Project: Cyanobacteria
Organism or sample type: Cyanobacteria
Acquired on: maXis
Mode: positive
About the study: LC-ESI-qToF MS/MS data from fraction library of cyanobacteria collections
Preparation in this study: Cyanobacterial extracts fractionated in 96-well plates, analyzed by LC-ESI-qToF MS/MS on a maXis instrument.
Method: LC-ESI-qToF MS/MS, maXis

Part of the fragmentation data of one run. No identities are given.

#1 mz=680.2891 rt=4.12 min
S (> 50 %)	680.291
M (10–50 %)	325.135 553.231 339.152 638.278 554.233 640.273 452.181 434.182 555.233 639.280
W (≤ 10 %)	242.096 222.069 411.217

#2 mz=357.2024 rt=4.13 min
S (> 50 %)	357.204
M (10–50 %)	277.175 219.098
W (≤ 10 %)	229.105 314.209 279.195 355.193 303.168 149.134 252.298 338.151 133.102 184.088 204.094

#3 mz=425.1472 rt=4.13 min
S (> 50 %)	343.223
M (10–50 %)	345.234 344.226 425.152 389.258 390.275
W (≤ 10 %)	404.918 423.233 168.094 252.068 327.236 128.074 198.122 362.178

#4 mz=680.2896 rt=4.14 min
S (> 50 %)	680.289
M (10–50 %)	339.151 340.154
W (≤ 10 %)	224.091 345.247 583.294 344.225 638.268 644.314 547.270 507.207 626.295 280.103 582.271

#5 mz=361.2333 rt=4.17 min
S (> 50 %)	359.222 361.233 343.222
M (10–50 %)	275.160 193.082 167.066 251.095 229.155 324.142 230.161 201.128 325.668 143.077 217.050

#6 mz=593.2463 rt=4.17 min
S (> 50 %)	593.246
M (10–50 %)	194.116 471.206 314.210 278.098 360.141 472.215 408.208 508.315 264.085 400.139
W (≤ 10 %)	590.315 284.027 457.198

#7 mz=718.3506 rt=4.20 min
S (> 50 %)	700.343
M (10–50 %)	701.354 716.328 714.327 718.351 715.339 320.158 128.070 293.137 343.224 234.090 411.209 400.146 344.220

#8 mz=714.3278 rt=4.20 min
S (> 50 %)	714.332
M (10–50 %)	700.339 343.223 425.145 423.154 129.069 712.308 710.295 314.209 426.159 678.360 268.151 355.179 670.305

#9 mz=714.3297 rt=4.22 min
S (> 50 %)	714.329
M (10–50 %)	700.345 678.354 265.114 426.151 423.154 337.175 343.221
W (≤ 10 %)	423.204 512.280 670.306 712.306 104.071 364.163

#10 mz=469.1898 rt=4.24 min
S (> 50 %)	389.266
M (10–50 %)	469.189 390.267
W (≤ 10 %)	387.244 208.065 172.087 210.065

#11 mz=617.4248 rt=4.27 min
S (> 50 %)	314.208 326.208
M (10–50 %)	327.209 315.214 315.050
W (≤ 10 %)	157.119 225.080 207.155 224.057 614.340 268.175 199.120 313.159 237.126

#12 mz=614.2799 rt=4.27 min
S (> 50 %)	326.208 314.208
M (10–50 %)	327.208 612.331 292.221
W (≤ 10 %)	240.090 585.247 612.297 472.318 381.122 594.335 225.122 566.682 603.289

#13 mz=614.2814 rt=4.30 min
S (> 50 %)	326.207 314.206
M (10–50 %)	315.209 345.235 596.355 490.217 230.130 287.218 526.142 594.343
W (≤ 10 %)	252.127 259.063 345.147 325.233

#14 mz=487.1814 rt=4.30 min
S (> 50 %)	405.259
M (10–50 %)	406.264 343.224 403.256 485.185 344.225 387.249 145.119 313.147 235.111 407.210
W (≤ 10 %)	139.105 183.120 359.239

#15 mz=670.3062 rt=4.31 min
S (> 50 %)	345.236 638.284 640.292
M (10–50 %)	670.314 622.283 224.042 641.288 346.240 639.287 654.310 655.314 292.109 668.288 642.305

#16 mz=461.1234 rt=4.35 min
S (> 50 %)	343.223
M (10–50 %)	344.228 322.179 374.160 413.148 342.729 110.935 430.217
W (≤ 10 %)	130.079 154.073 325.212 119.084 260.064 322.894

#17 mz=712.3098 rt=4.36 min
S (> 50 %)	710.300 712.311
M (10–50 %)	627.262 335.157 692.288
W (≤ 10 %)	595.239 471.200 628.269 609.252 398.133 694.292 629.259 611.241 554.226

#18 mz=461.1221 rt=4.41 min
S (> 50 %)	343.224
M (10–50 %)	344.226 423.149
W (≤ 10 %)	461.122 379.199 459.128 425.147 345.230

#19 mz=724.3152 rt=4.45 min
S (> 50 %)	724.318
M (10–50 %)	722.287 707.303 722.337 536.215 412.143 706.371 390.263 703.343 249.081 706.309 688.343 708.324 685.268

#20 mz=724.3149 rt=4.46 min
S (> 50 %)	724.316
M (10–50 %)	722.306 637.240 412.143
W (≤ 10 %)	568.246 265.077 627.241 707.437 680.301 706.378 720.318 349.669 670.635 375.193

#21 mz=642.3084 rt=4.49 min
S (> 50 %)	628.296
M (10–50 %)	280.111 244.128 224.047 276.162 230.151 353.112 629.299 594.249 198.121 596.249 626.284 639.279 173.102

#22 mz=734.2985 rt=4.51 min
S (> 50 %)	734.303
M (10–50 %)	690.275 637.253 686.326 641.297
W (≤ 10 %)	216.124 731.293 140.069 215.107 454.060 198.096 234.148 320.652 322.147

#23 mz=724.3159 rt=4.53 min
S (> 50 %)	724.317
M (10–50 %)	722.321 637.247 639.243 638.258
W (≤ 10 %)	706.301 332.164 486.216 568.247 637.316 436.153 640.252 722.411 610.250

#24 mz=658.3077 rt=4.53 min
S (> 50 %)	642.310 640.298 658.304
M (10–50 %)	608.267 228.138 626.282 643.304 200.108 641.293 629.272 628.272 609.266 627.285 230.152

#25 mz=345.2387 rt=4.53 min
S (> 50 %)	345.240
M (10–50 %)	343.222
W (≤ 10 %)	343.124 302.181 147.044 285.178 145.096 240.111 223.081 237.047 268.221 104.055 183.052 297.124

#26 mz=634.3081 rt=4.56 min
S (> 50 %)	616.298
M (10–50 %)	618.296 617.300 244.131 634.303 280.107 184.095 264.160 619.299
W (≤ 10 %)	224.045 483.222 225.047 147.081 287.164

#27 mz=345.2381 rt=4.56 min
S (> 50 %)	345.238
M (10–50 %)	343.222
W (≤ 10 %)	177.065 155.105 105.080 179.049 209.148 299.155 291.093 263.181 288.028 327.678 265.174 171.123

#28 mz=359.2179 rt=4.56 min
S (> 50 %)	359.218 357.205
M (10–50 %)	193.081
W (≤ 10 %)	343.242 218.030 237.099 149.097 181.159 205.118 303.053 129.067 283.246 257.075 339.161

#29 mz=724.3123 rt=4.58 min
S (> 50 %)	724.316
M (10–50 %)	722.307 637.251
W (≤ 10 %)	638.260 706.312 568.250 335.207 619.236 708.348 708.271 196.093 681.277 639.239 321.130

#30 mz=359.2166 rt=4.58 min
S (> 50 %)	359.218
M (10–50 %)	357.201 147.115 212.991
W (≤ 10 %)	194.070 281.143 256.135 191.064 245.113 313.149 325.215 121.106 278.878 229.096

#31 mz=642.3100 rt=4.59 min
S (> 50 %)	628.297
M (10–50 %)	280.112 224.047 629.291 116.069 596.268 276.159
W (≤ 10 %)	299.162 639.257 335.220 216.141 244.131 640.377 210.134

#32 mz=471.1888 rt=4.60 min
S (> 50 %)	389.265
M (10–50 %)	390.269 469.195 471.193 436.094
W (≤ 10 %)	212.078 387.248 434.119 174.106 203.117 344.223 333.193 337.181 295.226

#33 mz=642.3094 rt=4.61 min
S (> 50 %)	628.296
M (10–50 %)	596.271 629.298 184.098 244.124 230.150 354.156 257.084 189.076 560.292 296.198 465.217 335.218 224.046

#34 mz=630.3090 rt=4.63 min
S (> 50 %)	616.299
M (10–50 %)	280.111 224.046 617.304 332.168 298.116 244.134 577.327 264.154 269.149 200.144 229.096
W (≤ 10 %)	210.076 582.258

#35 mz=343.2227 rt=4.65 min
S (> 50 %)	343.222
W (≤ 10 %)	323.192 341.265 142.017 341.205 142.050 129.076 207.089 165.127 265.190 249.116 162.077 105.068 155.100

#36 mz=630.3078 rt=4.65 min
S (> 50 %)	616.297
M (10–50 %)	617.298 224.046 280.109 264.162 577.336 244.127
W (≤ 10 %)	359.223 296.185 190.095 517.691 157.094 174.130 180.065

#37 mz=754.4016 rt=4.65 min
S (> 50 %)	754.400
M (10–50 %)	192.137 343.221 406.211 736.390 457.263 704.368 200.123 722.318
W (≤ 10 %)	345.258 244.150 407.168 426.232 451.143

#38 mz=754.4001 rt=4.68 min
S (> 50 %)	754.402
M (10–50 %)	192.137 736.390
W (≤ 10 %)	116.069 382.176 396.160 299.159 523.274 711.955 438.240 521.268 611.344 194.139 245.123

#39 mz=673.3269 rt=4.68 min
S (> 50 %)	654.318 670.292 230.154 622.284
M (10–50 %)	656.316 671.289 624.285 655.321 585.233 623.294 292.108 345.217 274.146 293.108

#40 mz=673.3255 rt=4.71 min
S (> 50 %)	670.289 671.291
M (10–50 %)	654.312 585.237 622.289 669.292 586.237 656.310 292.110
W (≤ 10 %)	547.257 230.151 294.106 625.289 624.285

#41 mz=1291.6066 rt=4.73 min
S (> 50 %)	646.308 596.273
M (10–50 %)	648.308 647.310 597.278 598.270 628.298 649.308 560.293
W (≤ 10 %)	630.296 629.302 333.216 599.273 668.289

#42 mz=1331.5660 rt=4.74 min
S (> 50 %)	684.265 686.264
M (10–50 %)	685.266 646.307 597.278 687.271 596.280 668.286
W (≤ 10 %)	688.269 669.288 683.296 682.291 598.262 628.288

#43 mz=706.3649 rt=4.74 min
S (> 50 %)	688.356 706.367
M (10–50 %)	689.358 690.358 310.119 132.102 311.122 656.329 691.356 312.117
W (≤ 10 %)	198.109 658.326 286.121 442.250

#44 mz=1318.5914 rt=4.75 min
S (> 50 %)	668.292 670.290 669.295
M (10–50 %)	671.291
W (≤ 10 %)	672.295

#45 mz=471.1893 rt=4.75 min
S (> 50 %)	389.263
M (10–50 %)	387.248 390.265 471.187 343.126 387.117
W (≤ 10 %)	469.188 348.074 339.088 157.107 379.201 144.088 219.172 361.232

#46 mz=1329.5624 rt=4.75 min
S (> 50 %)	684.266 686.264
M (10–50 %)	685.265 668.292 687.266 681.277
W (≤ 10 %)	646.310 596.268 670.295 682.273 683.267 680.287 682.314 598.266

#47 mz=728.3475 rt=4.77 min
S (> 50 %)	728.349
M (10–50 %)	640.233 693.375 641.235 692.368
W (≤ 10 %)	400.142 725.321 364.177 265.113 684.257 324.100 694.263 684.320 724.327

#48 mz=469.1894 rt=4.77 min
S (> 50 %)	389.264
M (10–50 %)	387.251 390.266 388.254 469.193
W (≤ 10 %)	321.683 185.132 148.083 355.213 97.065 159.121 153.087 447.224 105.070

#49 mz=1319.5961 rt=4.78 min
S (> 50 %)	670.290 668.291 669.295
M (10–50 %)	671.293
W (≤ 10 %)	672.296

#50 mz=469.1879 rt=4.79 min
S (> 50 %)	387.248 389.265 390.267
M (10–50 %)	469.192 388.249 144.088 464.758
W (≤ 10 %)	389.332 133.104 440.725 163.107 390.028 67.921 385.025

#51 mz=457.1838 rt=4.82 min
S (> 50 %)	343.222
M (10–50 %)	457.183 423.153 379.203 344.230
W (≤ 10 %)	425.151 424.136 217.158 287.714 381.193 347.932 380.189 381.907 401.173

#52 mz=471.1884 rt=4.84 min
S (> 50 %)	389.267
M (10–50 %)	471.189 390.267 469.192 359.196
W (≤ 10 %)	390.310 285.137 387.245 213.051 144.090 277.229 205.110 414.893 451.150

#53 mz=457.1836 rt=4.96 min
S (> 50 %)	457.185
W (≤ 10 %)	343.220 360.137 353.067 423.159 135.081 377.188 341.208 258.190 294.188 375.243 143.074 225.059 243.109

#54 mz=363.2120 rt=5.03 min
S (> 50 %)	363.214
M (10–50 %)	361.236 157.040 322.072
W (≤ 10 %)	361.207 139.035 340.133 303.158 217.038 169.094 141.070 125.016 184.128 185.096

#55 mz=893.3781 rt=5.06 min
S (> 50 %)	457.186
M (10–50 %)	459.183 458.189
W (≤ 10 %)	460.186

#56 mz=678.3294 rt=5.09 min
S (> 50 %)	244.133 678.328
M (10–50 %)	245.135 435.208 292.132 676.337 436.214 274.123 554.218
W (≤ 10 %)	134.095 356.175 360.144 499.256 262.109

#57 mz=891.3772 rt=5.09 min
S (> 50 %)	457.185
M (10–50 %)	459.184 458.189
W (≤ 10 %)	460.187

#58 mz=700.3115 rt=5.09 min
S (> 50 %)	700.313
W (≤ 10 %)	686.295 682.307 500.093 527.209 380.807 159.104 286.110 684.335 358.141 170.079 458.202 132.103 167.022

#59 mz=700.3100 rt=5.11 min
S (> 50 %)	700.313
W (≤ 10 %)	557.248 685.339 219.090 409.182 698.295 341.276 545.276 183.120 239.144 463.699 385.205 537.221 536.169

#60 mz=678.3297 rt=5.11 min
S (> 50 %)	244.131 678.331
M (10–50 %)	245.135 435.205 134.097
W (≤ 10 %)	256.109 676.337 361.169 97.053 436.208 617.236 135.101 317.152 200.084

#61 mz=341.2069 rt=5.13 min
S (> 50 %)	341.207
M (10–50 %)	323.196
W (≤ 10 %)	339.250 262.042 215.052 277.180 101.948 281.246 304.111 337.134 113.866 265.014 241.010 298.199

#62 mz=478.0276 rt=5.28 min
S (> 50 %)	478.028 476.030
W (≤ 10 %)	442.047 401.224 440.054 476.335 447.178 317.212 247.135 249.116 231.140 269.961 397.190 444.061

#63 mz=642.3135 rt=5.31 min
S (> 50 %)	628.298 596.272
M (10–50 %)	629.299 597.279 292.110 560.294 230.151 280.108 244.129 224.046 310.117 256.131
W (≤ 10 %)	542.278 274.149

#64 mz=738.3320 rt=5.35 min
S (> 50 %)	738.335
M (10–50 %)	736.305 191.098 734.300 695.300 694.313 736.360
W (≤ 10 %)	635.239 720.314 216.151 702.348 262.048 684.315 618.245

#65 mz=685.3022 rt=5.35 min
S (> 50 %)	682.306 683.305
M (10–50 %)	664.257 685.303 597.255 632.227 665.256 292.111 633.231 599.255 666.260 598.252 634.229 635.233

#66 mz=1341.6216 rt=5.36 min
S (> 50 %)	682.307
M (10–50 %)	684.305 683.309 685.309

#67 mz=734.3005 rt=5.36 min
S (> 50 %)	734.300 649.251
M (10–50 %)	631.237 717.362 730.302 651.259 716.339 234.148 390.134 306.075 706.313 717.298 196.093 388.253

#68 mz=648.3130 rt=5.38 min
S (> 50 %)	596.270 628.298 630.307
M (10–50 %)	629.298 631.312 598.271 646.309 597.277 224.046 292.112 632.311 230.154 599.272 310.118

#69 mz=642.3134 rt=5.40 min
S (> 50 %)	628.298 596.273
M (10–50 %)	244.132 292.108 267.133 610.290 274.147 230.156 629.303 280.107 310.122 256.129 174.089 228.139

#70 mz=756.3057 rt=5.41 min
S (> 50 %)	756.307
M (10–50 %)	713.954 655.249 671.263 515.170 754.328 742.401 740.370 739.296 673.262 269.030 653.241 711.974 709.834

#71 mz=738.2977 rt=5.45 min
S (> 50 %)	738.295
M (10–50 %)	736.330 582.234 735.302
W (≤ 10 %)	721.335 718.454 704.328 696.286 734.307 720.286 734.855 286.191 721.271 735.350

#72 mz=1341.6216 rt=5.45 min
S (> 50 %)	682.308
M (10–50 %)	683.307 684.308
W (≤ 10 %)	685.290 610.309 680.326 660.322 764.446 263.164 679.274 833.383 729.362 630.298 1139.536

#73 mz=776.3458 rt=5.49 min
S (> 50 %)	776.352
M (10–50 %)	691.292 693.296 630.310 758.348 736.036 695.317 774.388
W (≤ 10 %)	756.453 774.298 773.449 656.325 674.278 754.393

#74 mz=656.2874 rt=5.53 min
S (> 50 %)	642.313 610.289
M (10–50 %)	230.156 264.155 228.135 333.215 292.113 611.282 236.052 359.202 274.141 301.175 174.088 310.119

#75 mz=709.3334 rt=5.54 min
S (> 50 %)	709.334
M (10–50 %)	707.372 588.655 261.143 689.351 706.366 116.068
W (≤ 10 %)	300.058 664.803 383.164 545.271 667.402 651.117 242.070

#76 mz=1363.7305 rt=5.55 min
S (> 50 %)	693.361
M (10–50 %)	694.365 695.367
W (≤ 10 %)	696.361

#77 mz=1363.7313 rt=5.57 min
S (> 50 %)	693.361 694.363
M (10–50 %)	695.367
W (≤ 10 %)	696.363

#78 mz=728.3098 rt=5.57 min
S (> 50 %)	728.311
M (10–50 %)	643.254 397.155 710.318 645.250 713.354 712.353 542.214 625.245 644.258
W (≤ 10 %)	681.381 424.140 696.300 726.341

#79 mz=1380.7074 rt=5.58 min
S (> 50 %)	709.336
M (10–50 %)	710.337 711.341 693.363
W (≤ 10 %)	712.334 694.364 695.359

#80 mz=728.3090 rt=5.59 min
S (> 50 %)	728.312
M (10–50 %)	643.262 627.242 625.250 487.196
W (≤ 10 %)	542.218 282.091 725.303 645.264 644.259 726.303 210.116 558.281 217.132

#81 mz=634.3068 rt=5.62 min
S (> 50 %)	616.296
M (10–50 %)	618.296 617.297 634.308 619.299 281.112
W (≤ 10 %)	224.046 548.296 332.156 264.174 620.302 91.006 527.563 632.378

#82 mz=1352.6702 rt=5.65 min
S (> 50 %)	693.361 694.364
M (10–50 %)	682.294
W (≤ 10 %)	695.370 842.242 694.284 349.267 827.733 738.149 646.312 709.314 722.397 693.181 512.618

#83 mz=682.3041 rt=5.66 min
S (> 50 %)	682.305
M (10–50 %)	579.261 597.255 599.254 236.046 598.257 561.278 662.269 383.129
W (≤ 10 %)	642.306 680.278 663.844 666.258 679.359

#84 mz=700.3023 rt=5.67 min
S (> 50 %)	698.298 700.301
M (10–50 %)	369.166 613.240 668.290 615.254 669.294 595.238 457.181
W (≤ 10 %)	394.134 686.343 559.208 252.020 557.181

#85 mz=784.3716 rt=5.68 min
S (> 50 %)	784.374
M (10–50 %)	208.097 766.388 360.223 192.138 635.294 744.348 226.109 280.046 353.132 451.857 718.327 339.081 346.224

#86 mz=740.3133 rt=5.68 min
S (> 50 %)	740.311
M (10–50 %)	696.281 720.330 320.264 726.378 721.329 738.348 442.148 340.148 724.336 119.091 672.321 184.115
W (≤ 10 %)	738.302

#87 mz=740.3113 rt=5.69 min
S (> 50 %)	740.312
M (10–50 %)	643.252 585.241
W (≤ 10 %)	722.306 686.325 721.343 321.142 724.308 224.090 737.376 652.257 524.206 738.343 723.305

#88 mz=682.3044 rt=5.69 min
S (> 50 %)	682.305
M (10–50 %)	597.256 598.262 599.251 561.291 238.108 680.253 572.296 517.253 633.227 578.258
W (≤ 10 %)	251.098 662.327 525.134

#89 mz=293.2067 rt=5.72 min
S (> 50 %)	293.209
M (10–50 %)	160.134
W (≤ 10 %)	149.136 177.058 265.179 291.197 158.968 193.159 233.947 155.090 163.110 167.996 253.089 233.016

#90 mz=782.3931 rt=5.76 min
S (> 50 %)	764.387 765.387 782.391
M (10–50 %)	766.388 362.210 780.374 398.181 678.381 363.210 531.253 380.220 746.380 398.146 767.387

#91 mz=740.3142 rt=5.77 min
S (> 50 %)	740.313 720.323 722.322
M (10–50 %)	721.331 738.329 402.143 487.193 723.321 199.112 322.177 505.225 625.241 358.157 688.284
